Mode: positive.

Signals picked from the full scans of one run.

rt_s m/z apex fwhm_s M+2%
760 137.967 1.3e1 5 -
760 101.507 1.1e1 8 -
761 141.965 3.7e1 9 -
761 158.010 1.6e1 3 -
762 130.970 1.6e1 2 -
762 156.997 1.3e1 4 -
762 142.999 1.0e1 5 -
762 128.954 1.8e1 4 -
762 100.013 1.6e1 8 -
762 117.962 1.4e1 18 -
763 165.990 1.5e1 6 -
763 125.969 1.1e1 2 -
763 115.969 3.1e1 22 -
763 588.374 1.6e1 9 -
763 137.972 1.5e1 2 -
763 130.013 1.0e1 4 -
764 142.991 1.8e1 4 -
764 223.995 1.5e1 5 -
765 140.999 3.1e1 8 -
765 101.075 1.5e1 3 -
765 139.990 5.4e1 6 -
765 622.380 1.4e1 6 -
766 184.991 4.3e1 15 -
766 128.952 1.6e1 5 -
767 130.973 1.0e1 7 -
767 178.999 1.0e1 5 -
768 101.072 1.5e1 3 -
768 184.989 5.0e1 21 -
768 165.994 1.7e1 7 -
769 429.323 2.6e1 6 -
769 186.987 2.2e1 7 -
769 144.984 1.0e1 5 -
769 115.968 3.8e1 32 -
769 141.988 3.1e1 4 -
769 110.020 3.0e1 11 -
769 385.304 1.6e1 3 -
769 380.339 1.1e1 4 -
769 284.917 1.1e1 3 -
770 429.316 1.9e1 3 -
771 143.963 3.9e1 5 -
772 243.889 2.3e1 11 -
772 245.882 1.1e1 3 -
772 284.912 1.0e1 5 -
773 340.363 1.2e1 3 -
773 128.954 1.6e1 9 -
774 509.293 3.8e1 6 -
774 145.956 2.2e1 10 -
774 101.073 1.3e1 4 -
774 489.274 1.3e1 8 -
775 429.331 1.5e1 5 -
775 154.975 1.9e1 2 -
776 241.893 2.2e1 5 -
776 130.969 1.2e1 6 -
777 100.962 1.0e1 3 -
777 338.280 3.0e1 7 -
777 491.285 2.4e1 10 -
777 531.279 2.1e1 9 -
777 125.973 1.2e1 7 -
778 473.268 1.8e1 7 -
778 182.966 2.9e1 8 -
778 313.912 1.0e1 3 -
779 158.007 1.4e1 8 -
779 890.563 1.8e1 4 -
779 165.994 1.6e1 5 -
780 659.374 3.0e1 5 -
780 141.984 3.4e1 4 -
780 712.487 1.7e1 5 -
781 873.519 3.7e1 9 -
781 711.470 3.1e1 6 -
781 466.224 2.1e1 11 -
781 223.992 2.0e1 10 -
781 465.223 3.1e1 8 -
781 141.000 2.6e1 12 -
782 711.480 3.5e1 11 -
782 182.970 3.4e1 4 -
782 313.909 1.2e1 7 -
783 141.987 3.4e1 4 -
783 156.999 1.3e1 12 -
784 532.421 2.0e1 7 -
784 141.963 2.6e1 9 -
784 142.994 1.5e1 11 -
785 138.978 1.5e1 7 -
785 256.921 1.0e1 3 -
785 896.501 1.7e1 5 -
785 712.472 1.5e1 7 -
785 546.383 1.3e1 4 -
786 531.414 4.9e1 6 -
786 223.998 2.1e1 4 -
786 117.963 1.4e1 10 -
787 335.273 1.7e1 4 -
787 101.072 2.1e1 7 -
787 595.289 1.0e1 6 -
787 596.313 1.0e1 4 -
788 158.969 3.8e1 6 -
788 243.886 2.4e1 4 -
788 261.227 1.1e1 3 -
788 245.883 1.0e1 5 -
788 711.467 1.9e1 5 -
788 890.542 1.1e1 4 -
789 182.971 3.4e1 4 -
789 137.967 1.2e1 12 -
790 465.227 1.8e1 3 -
790 353.275 4.4e1 6 -
790 141.987 2.9e1 4 -
790 182.966 2.8e1 4 -
791 241.891 2.1e1 9 -
792 223.996 2.1e1 13 -
792 101.510 1.3e1 8 -
792 125.972 1.0e1 11 -
793 158.965 2.7e1 6 -
794 110.020 3.0e1 30 -
794 165.993 1.8e1 8 -
795 184.991 5.2e1 16 -
796 113.969 2.5e1 11 -
796 340.362 1.7e1 5 -
797 417.251 2.6e1 5 -
797 145.958 2.2e1 7 -
798 417.245 1.8e1 8 -
798 100.011 1.4e1 8 -
798 140.960 1.0e1 5 -
799 141.989 3.0e1 7 -
801 182.970 3.3e1 9 -
801 241.889 2.1e1 5 -
801 157.000 1.4e1 7 -
802 110.021 2.7e1 15 -
802 313.913 1.1e1 7 -
802 186.981 3.6e1 6 -
802 113.968 2.2e1 9 -
802 144.986 1.4e1 22 -
802 128.953 1.2e1 15 -
803 243.890 3.0e1 19 -
803 165.994 2.1e1 3 -
803 101.011 1.2e1 13 -
803 101.073 1.8e1 11 -
805 117.964 1.7e1 5 -
805 100.014 1.7e1 11 -
805 340.369 1.2e1 5 -
805 115.968 3.8e1 31 -
806 141.000 3.5e1 17 -
807 145.956 1.7e1 8 -
807 223.997 2.0e1 7 -
808 165.988 1.5e1 4 -
808 506.275 1.1e1 3 -
808 111.522 5.1e1 86 -
808 117.968 1.6e1 3 -
809 241.894 2.0e1 4 -
810 141.961 2.8e1 11 -
810 536.191 2.2e1 4 -
810 640.139 1.0e1 5 -
811 143.965 5.1e1 45 -
811 141.986 3.5e1 8 -
811 101.075 1.5e1 9 -
812 142.993 1.5e1 7 -
812 156.998 1.1e1 5 -
812 138.983 1.1e1 5 -
813 241.890 2.1e1 6 -
813 491.287 1.7e1 6 -
814 529.394 2.0e1 3 -
814 538.188 1.2e1 4 -
815 1021.484 2.4e1 4 -
815 291.612 2.2e1 6 -
815 511.739 1.2e1 4 -
815 138.975 1.2e1 6 -
816 578.203 2.5e1 8 -
816 158.969 2.2e1 3 -
816 223.994 1.9e1 9 -
816 987.534 1.3e1 10 -
816 580.212 2.1e1 4 -
816 521.241 1.7e1 5 -
817 536.197 3.1e1 11 -
817 141.988 2.7e1 2 -
817 541.201 5.4e1 4 -
817 540.198 4.5e1 9 -
817 607.185 1.3e1 4 -
818 290.616 4.7e1 8 -
818 290.612 4.8e1 8 -
818 141.959 1.9e1 5 -
819 271.096 3.2e1 4 -
819 1021.463 2.7e1 7 -
819 313.274 2.3e1 5 -
819 165.991 1.8e1 10 -
819 967.554 1.3e1 7 -
819 685.123 1.3e1 5 -
819 512.736 1.2e1 4 -
819 582.214 1.1e1 9 -
819 485.302 1.1e1 3 -
819 639.126 2.3e1 4 -
819 291.615 2.1e1 5 -
819 117.965 1.4e1 8 -
820 304.977 4.1e1 9 -
820 271.100 3.5e1 8 -
820 511.231 2.5e1 9 -
820 101.012 1.0e1 7 -
820 269.102 1.0e1 8 -
821 156.990 1.2e1 6 -
821 541.191 3.9e1 5 -
821 966.555 2.0e1 4 -
821 641.137 1.5e1 6 -
821 417.246 1.0e1 6 -
822 100.015 1.8e1 6 -
822 145.956 1.7e1 3 -
822 114.017 1.0e1 7 -
823 158.966 2.2e1 13 -
823 144.987 1.5e1 5 -
824 141.990 3.1e1 5 -
824 270.604 1.2e1 4 -
825 138.982 1.5e1 9 -
826 165.996 1.8e1 3 -
826 258.912 1.2e1 5 -
826 101.510 1.3e1 16 -
826 137.970 1.3e1 8 -
826 746.592 1.2e1 4 -
827 284.915 1.7e1 3 -
827 286.918 1.1e1 3 -
828 141.986 3.5e1 7 -
828 790.591 1.9e1 5 -
828 639.151 1.1e1 4 -
828 633.414 1.0e1 3 -
829 284.921 2.2e1 6 -
829 241.890 2.2e1 4 -
829 137.965 1.2e1 7 -
830 117.964 1.8e1 8 -
830 128.956 1.3e1 13 -
830 144.987 1.2e1 4 -
830 438.397 1.1e1 6 -
830 526.438 1.0e1 5 -
831 156.997 1.4e1 8 -
832 142.995 2.3e1 5 -
832 549.520 1.3e1 3 -
832 377.327 1.2e1 6 -
832 795.560 1.1e1 4 -
832 114.015 1.1e1 7 -
833 186.984 3.2e1 19 -
833 115.969 3.0e1 12 -
833 138.976 1.1e1 3 -
833 186.980 3.5e1 7 -
833 399.310 1.5e1 5 -
833 125.973 1.4e1 4 -
833 702.541 1.3e1 6 -
834 245.884 2.1e1 16 -
834 284.917 1.8e1 6 -
834 241.888 1.6e1 3 -
834 101.013 1.3e1 6 -
834 156.994 1.2e1 4 -
835 337.283 1.7e1 9 -
835 658.530 1.6e1 4 -
836 101.073 2.4e1 17 -
837 113.969 2.2e1 13 -
837 101.070 1.4e1 7 -
837 149.026 1.3e1 6 -
838 241.892 2.4e1 6 -
838 110.021 2.0e1 36 -
839 599.416 1.8e1 8 -
839 617.424 1.7e1 10 -
840 243.889 4.5e1 16 -
840 101.512 1.1e1 3 -
841 633.423 1.6e1 5 -
841 256.924 1.2e1 3 -
841 380.337 1.0e1 4 -
841 243.892 4.5e1 9 -
841 112.520 4.2e1 66 -
841 113.965 1.7e1 6 -
842 141.990 5.0e1 8 -
842 245.886 3.4e1 11 -
842 158.966 1.8e1 8 -
843 125.975 1.0e1 4 -
844 371.105 2.1e1 5 -
844 550.543 1.1e1 5 -
844 263.243 5.0e1 6 -
844 337.278 4.3e1 5 -
844 445.134 3.4e1 4 -
844 790.598 1.6e1 7 -
844 313.908 1.4e1 7 -
844 223.071 1.0e1 4 -
845 241.895 2.2e1 5 -
845 446.123 1.4e1 5 -
845 380.343 1.3e1 3 -
845 182.198 1.3e1 4 -
847 101.509 1.5e1 5 -
847 751.518 1.4e1 6 -
848 352.327 2.2e1 8 -
848 606.611 1.2e1 4 -
849 335.154 4.5e1 4 -
849 335.158 4.6e1 7 -
849 115.969 3.2e1 12 -
850 140.999 4.9e1 42 -
850 422.388 1.3e1 5 -
850 658.505 1.2e1 4 -
850 158.970 1.9e1 5 -
850 594.616 1.1e1 5 -
850 182.194 1.0e1 8 -
851 466.431 1.8e1 9 -
851 141.959 1.6e1 3 -
851 663.471 1.2e1 2 -
852 243.889 4.7e1 16 -
852 165.994 2.1e1 10 -
852 749.435 1.3e1 3 -
852 313.919 1.1e1 4 -
852 620.621 1.1e1 3 -
853 385.702 2.0e1 4 -
853 241.890 1.8e1 3 -
853 814.413 1.7e1 6 -
853 578.581 1.0e1 4 -
853 335.264 4.6e1 6 -
853 693.469 2.7e1 7 -
853 658.522 1.2e1 5 -
853 764.393 1.2e1 3 -
854 649.405 1.4e1 4 -
854 552.549 1.0e1 6 -
854 618.424 1.2e1 6 -
854 178.998 1.1e1 5 -
855 740.427 2.1e1 7 -
855 158.966 1.8e1 5 -
855 667.418 1.5e1 5 -
855 101.074 2.4e1 6 -
856 141.988 4.1e1 9 -
856 767.397 2.1e1 8 71
856 117.963 1.3e1 13 -
856 384.697 5.2e1 7 -
856 385.195 4.7e1 7 -
856 813.393 4.1e1 5 -
856 815.411 2.2e1 4 -
856 739.437 1.8e1 5 -
856 831.302 1.2e1 4 -
857 140.998 4.7e1 12 -
857 729.501 3.1e1 6 -
857 337.281 2.4e1 4 -
857 651.417 1.0e1 4 -
857 672.445 3.5e1 5 -
857 138.984 1.2e1 6 -
858 581.400 2.5e1 3 -
858 598.397 2.0e1 5 -
858 141.961 1.8e1 7 -
858 167.108 1.1e1 5 -
858 141.984 5.6e1 3 -
858 245.883 2.3e1 8 -
858 317.219 2.2e1 3 -
858 422.385 1.2e1 3 -
858 480.456 1.0e1 7 -
859 632.412 1.3e1 7 -
859 165.999 1.6e1 2 -
859 256.921 1.0e1 5 -
860 145.959 2.8e1 22 -
860 550.547 1.1e1 5 -
860 284.921 2.5e1 5 -
861 142.995 1.8e1 3 -
863 158.965 2.1e1 5 -
863 311.260 1.4e1 4 -
864 141.986 5.5e1 7 -
864 115.969 3.0e1 12 -
865 145.962 3.1e1 4 -
866 165.991 1.6e1 4 -
867 158.962 1.4e1 3 -
867 101.073 3.0e1 4 -
867 487.354 1.4e1 3 -
868 243.891 5.8e1 7 -
868 245.887 2.4e1 3 -
868 552.567 1.2e1 4 -
868 526.433 1.2e1 4 -
868 452.399 1.2e1 3 -
868 380.345 1.1e1 3 -
868 564.548 1.4e1 5 -
868 101.010 1.2e1 15 -
869 716.584 1.0e1 3 -
869 115.966 2.5e1 6 -
869 166.000 1.5e1 6 -
870 553.562 1.4e1 7 -
870 483.275 1.4e1 4 -
870 596.620 1.1e1 4 -
871 142.994 2.3e1 9 -
871 145.962 2.1e1 3 -
871 594.602 1.4e1 5 -
871 549.496 1.0e1 4 -
871 662.655 1.0e1 5 -
871 610.643 1.0e1 3 -
871 658.531 1.3e1 4 -
871 453.787 1.2e1 6 -
872 311.266 4.0e1 4 -
872 550.535 1.2e1 8 -
872 313.914 1.1e1 6 -
873 536.523 1.4e1 4 -
873 138.979 1.4e1 5 -
873 620.614 1.2e1 6 -
873 588.556 1.0e1 3 -
873 243.889 5.7e1 10 -
873 284.920 2.8e1 7 -
873 480.461 1.8e1 2 -
873 660.632 1.0e1 3 -
874 578.564 1.4e1 4 -
874 510.508 1.2e1 4 -
874 244.883 1.4e1 5 -
874 606.573 1.1e1 2 -
875 113.969 1.3e1 9 -
875 101.072 3.1e1 14 -
875 271.095 2.1e1 5 -
875 548.539 1.1e1 4 -
876 483.281 1.9e1 5 -
876 504.458 1.1e1 7 -
876 622.639 1.1e1 3 -
876 448.261 5.0e1 13 -
